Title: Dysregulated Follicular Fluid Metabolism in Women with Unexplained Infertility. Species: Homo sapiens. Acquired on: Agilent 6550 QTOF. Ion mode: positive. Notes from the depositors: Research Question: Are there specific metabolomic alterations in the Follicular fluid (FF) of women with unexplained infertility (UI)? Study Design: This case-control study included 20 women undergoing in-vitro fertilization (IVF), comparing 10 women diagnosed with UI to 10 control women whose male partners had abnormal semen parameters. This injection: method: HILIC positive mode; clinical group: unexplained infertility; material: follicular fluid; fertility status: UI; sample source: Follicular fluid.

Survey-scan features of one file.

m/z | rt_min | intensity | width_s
502.2258 | 15.73 | 2.6e3 | 479
313.1423 | 15.73 | 2.2e3 | 444
427.2079 | 15.73 | 2.0e3 | 328
138.0535 | 15.73 | 2.0e3 | 68
171.0460 | 15.73 | 2.0e3 | 80
407.1557 | 15.73 | 2.0e3 | 78
318.0964 | 15.73 | 1.8e3 | 21
548.2883 | 15.80 | 4.7e3 | 323
394.2034 | 15.80 | 4.3e3 | 665
413.2526 | 15.80 | 3.4e3 | 325
238.1095 | 15.80 | 3.1e3 | 567
259.1093 | 15.80 | 2.8e3 | 447
342.2161 | 15.80 | 2.5e3 | 57
540.2918 | 15.80 | 2.5e3 | 492
579.3179 | 15.80 | 2.4e3 | 67
449.2040 | 15.80 | 2.2e3 | 72
382.2432 | 15.80 | 2.0e3 | 43
389.1828 | 15.80 | 1.8e3 | 68
665.3622 | 15.80 | 1.8e3 | 45
344.1258 | 15.85 | 3.7e3 | 552
492.2853 | 15.85 | 2.3e3 | 224
157.1432 | 15.85 | 2.1e3 | 53
521.3081 | 15.85 | 2.1e3 | 296
349.0801 | 15.85 | 1.8e3 | 32
438.2379 | 15.91 | 3.4e3 | 595
334.1082 | 15.91 | 3.2e3 | 629
526.3321 | 15.91 | 3.0e3 | 57
447.2238 | 15.91 | 2.5e3 | 354
118.0306 | 15.91 | 2.3e3 | 278
526.3022 | 15.91 | 2.3e3 | 43
239.1469 | 15.91 | 2.2e3 | 75
111.0798 | 15.91 | 2.2e3 | 32
498.3076 | 15.91 | 2.2e3 | 75
540.3465 | 15.91 | 1.8e3 | 51
382.1986 | 15.98 | 4.0e3 | 653
508.2777 | 15.98 | 4.0e3 | 640
508.2403 | 15.98 | 3.4e3 | 610
481.2759 | 15.98 | 2.4e3 | 246
358.1413 | 15.98 | 2.4e3 | 402
340.1534 | 15.98 | 2.1e3 | 70
331.1397 | 15.98 | 2.0e3 | 45
341.1379 | 15.98 | 1.9e3 | 46
389.1479 | 15.98 | 1.9e3 | 86
273.0882 | 16.03 | 4.5e3 | 532
296.1303 | 16.03 | 3.4e3 | 40
467.2655 | 16.03 | 3.3e3 | 516
364.1521 | 16.03 | 2.7e3 | 405
291.0963 | 16.03 | 2.5e3 | 53
265.0481 | 16.03 | 2.4e3 | 370
609.3617 | 16.03 | 2.0e3 | 53
148.0456 | 16.03 | 2.0e3 | 36
331.0919 | 16.03 | 2.0e3 | 53
495.2857 | 16.09 | 6.3e3 | 230
222.0779 | 16.09 | 4.9e3 | 573
188.0902 | 16.09 | 4.8e3 | 389
536.3106 | 16.09 | 2.9e3 | 112
550.3235 | 16.09 | 2.4e3 | 85
408.2580 | 16.09 | 2.2e3 | 242
367.2332 | 16.09 | 2.0e3 | 25
380.2511 | 16.09 | 1.9e3 | 32
261.0588 | 16.16 | 3.9e3 | 434
179.0701 | 16.16 | 3.0e3 | 43
146.0800 | 16.16 | 2.7e3 | 40
651.3784 | 16.16 | 2.5e3 | 344
333.1795 | 16.16 | 2.3e3 | 129
123.0094 | 16.16 | 2.3e3 | 268
538.3034 | 16.16 | 2.3e3 | 28
328.1688 | 16.16 | 1.8e3 | 21
172.1057 | 16.16 | 1.7e3 | 14
417.1768 | 16.21 | 6.9e3 | 562
192.0742 | 16.21 | 5.6e3 | 396
426.2704 | 16.21 | 5.5e3 | 458
103.0200 | 16.21 | 5.4e3 | 342
309.0957 | 16.21 | 5.1e3 | 640
237.0227 | 16.21 | 5.0e3 | 369
394.2433 | 16.21 | 4.7e3 | 396
206.0661 | 16.21 | 3.4e3 | 582
325.1425 | 16.21 | 3.0e3 | 652
484.2892 | 16.21 | 2.7e3 | 429
625.3629 | 16.21 | 2.6e3 | 231
637.3580 | 16.21 | 2.5e3 | 518
567.3197 | 16.21 | 2.4e3 | 172
552.3476 | 16.21 | 2.4e3 | 110
176.0997 | 16.21 | 2.1e3 | 50
409.2433 | 16.27 | 3.8e3 | 40
349.1106 | 16.27 | 3.6e3 | 368
563.2818 | 16.27 | 3.1e3 | 553
395.1963 | 16.27 | 2.9e3 | 77
481.2477 | 16.27 | 2.9e3 | 482
156.9603 | 16.27 | 2.3e3 | 267
312.1977 | 16.27 | 2.2e3 | 393
238.0622 | 16.27 | 2.1e3 | 15
429.1186 | 16.34 | 6.0e3 | 504
381.1852 | 16.34 | 4.8e3 | 653
404.1431 | 16.34 | 4.8e3 | 717
240.0884 | 16.34 | 4.0e3 | 527
179.0582 | 16.34 | 3.9e3 | 25
479.2952 | 16.34 | 2.7e3 | 36
264.0860 | 16.34 | 2.7e3 | 216
282.1523 | 16.34 | 2.0e3 | 122
